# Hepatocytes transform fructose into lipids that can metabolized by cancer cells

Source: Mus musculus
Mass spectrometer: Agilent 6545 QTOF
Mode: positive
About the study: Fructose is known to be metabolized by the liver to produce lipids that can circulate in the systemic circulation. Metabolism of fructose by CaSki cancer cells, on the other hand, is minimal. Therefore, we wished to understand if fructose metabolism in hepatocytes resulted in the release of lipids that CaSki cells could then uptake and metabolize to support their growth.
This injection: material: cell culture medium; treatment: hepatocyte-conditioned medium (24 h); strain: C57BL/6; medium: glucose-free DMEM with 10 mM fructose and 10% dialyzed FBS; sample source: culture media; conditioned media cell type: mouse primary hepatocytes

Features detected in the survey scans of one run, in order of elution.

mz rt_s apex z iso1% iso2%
217.0 1051 3.1e2 - - -
660.5 1053 3.5e2 - - -
520.4 1054 3.3e2 - - -
492.4 1055 4.3e2 - - -
704.5 1056 3.4e2 - - -
288.9 1057 4.0e2 - - -
484.4 1058 4.6e2 - - -
716.4 1058 3.7e2 - - -
286.9 1059 4.0e2 - - -
672.4 1060 2.6e2 - - -
202.9 1061 3.4e2 - - -
892.5 1061 3.1e2 - - -
804.5 1062 4.6e2 - - -
716.4 1062 3.6e2 - - -
484.4 1064 4.1e2 - - -
304.3 1064 2.4e2 - - -
164.9 1065 2.9e2 - - -
678.5 1070 2.7e2 - - -
199.0 1070 5.8e2 - - -
1271.5 1072 2.8e2 - - -
672.4 1074 3.2e2 - - -
748.5 1074 3.7e2 - - -
892.5 1075 3.7e2 - - -
284.3 1077 2.6e2 - - -
672.4 1078 2.7e2 - - -
704.5 1079 3.0e2 - - -
216.9 1080 2.8e2 - - -
716.4 1083 3.6e2 - - -
792.6 1083 2.4e2 - - -
484.4 1084 3.0e2 - - -
528.4 1085 5.1e2 - - -
288.9 1086 4.7e2 - - -
530.5 1086 3.1e2 - - -
304.3 1086 3.5e2 - - -
761.6 1088 5.2e2 - - -
660.5 1088 4.3e2 - - -
216.9 1088 3.7e2 - - -
199.0 1090 3.6e2 - - -
936.6 1091 3.5e2 - - -
748.5 1091 3.4e2 - - -
